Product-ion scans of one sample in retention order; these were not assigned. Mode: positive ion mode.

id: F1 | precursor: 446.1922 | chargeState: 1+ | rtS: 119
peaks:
55.0550 <0.02>
70.0659 <0.06>
81.0706 <0.05>
83.0609 <0.03>
86.0971 <0.11>
93.0452 <0.02>
95.0608 <0.02>
110.0716 <0.27>
111.0445 <0.02>
156.0766 <0.13>
167.0338 <0.29>
195.0292 <0.10>
400.1869 <0.08>
446.1923 <1.00>

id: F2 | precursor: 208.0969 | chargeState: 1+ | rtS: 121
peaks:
55.0551 <0.35>
80.0501 <0.25>
83.0497 <0.17>
101.0602 <0.58>
108.0448 <1.00>
120.0810 <0.40>
122.0603 <0.33>
148.0756 <0.22>
150.0915 <0.19>
162.0634 <0.16>
162.0913 <0.22>
180.1018 <0.62>
184.9694 <0.22>
208.0972 <0.38>

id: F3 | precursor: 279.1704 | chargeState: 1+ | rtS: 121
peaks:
69.0706 <0.09>
86.0970 <1.00>
120.0810 <0.13>
149.0233 <0.03>
166.0863 <0.07>
233.1651 <0.01>
279.1702 <0.11>

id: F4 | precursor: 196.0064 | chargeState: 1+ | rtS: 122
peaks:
58.9957 <0.01>
65.9803 <0.01>
80.0501 <0.02>
97.0111 <0.01>
122.0061 <0.07>
123.0139 <0.04>
124.0218 <0.10>
126.0009 <0.01>
130.9819 <0.01>
149.9618 <0.01>
150.0009 <0.06>
152.0165 <0.04>
177.9957 <0.12>
196.0064 <1.00>

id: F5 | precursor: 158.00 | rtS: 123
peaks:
60.9871 <0.01>
78.9977 <0.14>
97.0081 <0.50>
106.9923 <0.28>
111.0237 <0.02>
121.0081 <0.02>
125.0027 <1.00>
139.0182 <0.05>
148.0185 <0.02>
158.0029 <0.02>

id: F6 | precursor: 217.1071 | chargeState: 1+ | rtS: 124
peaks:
55.0550 <0.15>
83.0498 <0.41>
85.0654 <0.03>
89.0239 <0.04>
89.0602 <0.17>
101.0601 <0.18>
111.0444 <0.70>
113.0599 <0.06>
127.0755 <0.07>
129.0547 <0.21>
155.0702 <0.91>
173.0808 <1.00>
199.0965 <0.12>
217.1069 <0.98>

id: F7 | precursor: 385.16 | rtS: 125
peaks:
70.0659 <0.21>
72.0815 <0.04>
86.0969 <0.03>
119.0352 <0.01>
129.1025 <0.01>
136.0618 <1.00>
174.0912 <0.01>
215.1391 <0.06>
229.1545 <0.18>
385.1618 <0.28>

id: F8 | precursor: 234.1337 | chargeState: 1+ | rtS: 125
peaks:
55.0551 <0.04>
83.0498 <0.09>
89.0604 <0.03>
101.0602 <0.05>
111.0444 <0.20>
113.0601 <0.01>
127.0754 <0.02>
129.0548 <0.05>
155.0702 <0.22>
173.0809 <0.31>
199.0967 <0.05>
217.1071 <1.00>

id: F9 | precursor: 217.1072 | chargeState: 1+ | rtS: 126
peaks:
55.0551 <0.18>
83.0498 <0.33>
85.0654 <0.03>
89.0239 <0.04>
89.0602 <0.16>
101.0602 <0.15>
111.0444 <0.67>
113.0599 <0.05>
127.0756 <0.06>
129.0548 <0.14>
155.0702 <0.78>
173.0809 <1.00>
199.0963 <0.13>
217.1070 <0.89>

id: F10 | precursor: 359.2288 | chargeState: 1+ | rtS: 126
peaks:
69.0707 <0.14>
70.0658 <0.11>
86.0971 <1.00>
87.0560 <0.09>
116.0711 <0.16>
141.1025 <0.12>
155.1178 <0.11>
166.0863 <0.06>
183.1130 <0.11>
200.1394 <0.67>
228.1343 <0.70>
246.1456 <0.10>
342.2019 <0.06>
359.2300 <0.26>

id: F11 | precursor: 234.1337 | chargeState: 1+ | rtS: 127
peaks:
55.0551 <0.05>
83.0498 <0.10>
86.0968 <0.01>
89.0603 <0.04>
101.0601 <0.05>
111.0444 <0.22>
127.0753 <0.02>
129.0548 <0.05>
155.0702 <0.22>
173.0809 <0.33>
199.0965 <0.05>
217.1071 <1.00>
229.0293 <0.01>

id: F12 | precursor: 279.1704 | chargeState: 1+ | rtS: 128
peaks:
86.0971 <0.55>
103.0547 <0.05>
120.0810 <1.00>
132.1020 <0.03>
166.0863 <0.07>
233.1646 <0.03>
279.1703 <0.14>

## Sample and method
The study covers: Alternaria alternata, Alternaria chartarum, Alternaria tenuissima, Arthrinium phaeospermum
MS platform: Q Exactive Plus
Preparation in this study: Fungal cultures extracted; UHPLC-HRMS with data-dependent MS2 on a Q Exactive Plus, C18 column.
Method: UHPLC-HRMS ddMS2 C18 Q Exactive Plus
Title: environmental fungi dataset 01
